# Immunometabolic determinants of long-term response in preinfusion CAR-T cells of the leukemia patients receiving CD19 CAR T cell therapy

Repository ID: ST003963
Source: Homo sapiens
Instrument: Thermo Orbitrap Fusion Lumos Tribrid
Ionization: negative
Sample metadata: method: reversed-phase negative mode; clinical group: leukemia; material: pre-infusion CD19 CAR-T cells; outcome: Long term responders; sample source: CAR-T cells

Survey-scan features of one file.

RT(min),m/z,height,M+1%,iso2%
11.33,815.034,6.6e4,-,-
11.33,598.997,6.4e4,-,-
11.33,719.015,6.3e4,-,-
11.33,574.996,6.2e4,-,-
11.33,699.029,6.2e4,-,-
11.33,765.036,6.1e4,-,-
11.33,609.019,5.9e4,-,-
11.33,566.990,5.9e4,-,-
11.33,797.041,5.9e4,-,-
11.33,749.026,5.8e4,-,-
11.33,343.021,5.7e4,-,-
11.33,356.981,5.7e4,-,-
11.33,523.022,5.7e4,-,-
11.33,625.012,5.6e4,-,-
11.33,573.020,5.5e4,-,-
11.33,589.013,5.4e4,-,-
11.33,588.993,5.2e4,-,-
11.34,130.993,1.3e5,-,-
11.34,701.024,6.9e4,-,-
11.34,743.034,5.7e4,-,-
11.34,747.045,5.1e4,-,-
11.35,825.037,7.2e4,-,-
11.35,118.927,6.6e4,-,-
11.36,761.024,9.4e4,-,-
11.36,851.594,8.4e4,-,-
11.36,657.021,6.3e4,-,-
11.37,202.475,3.3e5,-,-
11.39,202.052,3.1e5,-,-
11.39,201.073,9.5e4,-,-
11.41,201.352,1.7e5,-,-
11.41,202.809,1.7e5,-,-
11.42,202.105,2.4e5,-,-
11.44,202.041,1.8e5,-,-
11.44,665.007,1.0e5,-,-
11.44,622.996,6.4e4,-,-
11.44,595.411,5.5e4,-,-
11.44,589.013,5.3e4,-,-
11.44,617.005,5.0e4,-,-
11.52,625.014,5.3e4,-,-
11.52,663.012,5.2e4,-,-
11.57,118.927,9.4e4,-,-
11.58,202.476,1.5e5,-,-
11.58,645.021,5.3e4,-,-
11.59,808.313,2.1e5,-,-
11.59,594.413,1.4e5,-,-
11.59,655.002,7.1e4,-,-
11.62,116.921,2.5e5,-,-
11.62,101.934,2.2e5,-,-
11.62,747.010,5.0e4,-,-
11.64,200.860,7.4e4,-,-
11.64,242.991,5.9e4,-,-
11.64,719.015,5.1e4,-,-
11.67,117.929,3.6e5,-,-
11.67,118.927,9.3e4,-,-
11.69,270.981,5.5e4,-,-
11.70,331.022,6.0e4,-,-
11.70,285.018,5.1e4,-,-
11.72,201.682,2.8e5,-,-
11.73,202.471,2.0e5,-,-
11.73,229.010,1.1e5,-,-
11.73,551.016,6.6e4,-,-
11.73,372.976,5.9e4,-,-
11.74,501.038,7.1e4,-,-
11.74,429.037,6.2e4,-,-
11.74,454.980,5.4e4,-,-
11.75,337.011,1.3e5,-,-
11.75,562.997,9.0e4,-,-
11.75,205.009,8.7e4,-,-
11.75,369.017,7.7e4,-,-
11.75,299.014,7.5e4,-,-
11.76,255.006,1.1e5,-,-
11.76,253.011,7.6e4,-,-
11.76,598.997,7.5e4,-,-
11.77,351.009,3.3e5,-,-
11.77,317.006,2.6e5,-,-
11.77,154.993,2.1e5,-,-
11.77,257.006,1.7e5,-,-
11.77,238.995,1.6e5,-,-
11.77,269.004,1.6e5,-,-
11.77,290.989,1.2e5,-,-
11.77,517.033,1.2e5,-,-
11.77,439.021,1.1e5,-,-
11.77,202.992,1.0e5,-,-
11.77,411.028,8.8e4,-,-
11.77,399.027,8.0e4,-,-
11.77,170.988,3.4e5,-,-
11.77,429.001,2.9e5,-,-
11.77,367.004,2.8e5,-,-
11.77,382.997,2.7e5,-,-
11.77,298.996,2.6e5,-,-
11.77,264.991,2.4e5,-,-
11.77,214.994,2.3e5,-,-
11.77,442.998,2.3e5,-,-
11.77,146.988,1.9e5,-,-
11.77,372.994,1.8e5,-,-
11.77,201.000,1.8e5,-,-
11.77,301.011,1.8e5,-,-
11.77,188.998,1.5e5,-,-
11.77,258.982,1.4e5,-,-
11.77,407.015,1.4e5,-,-
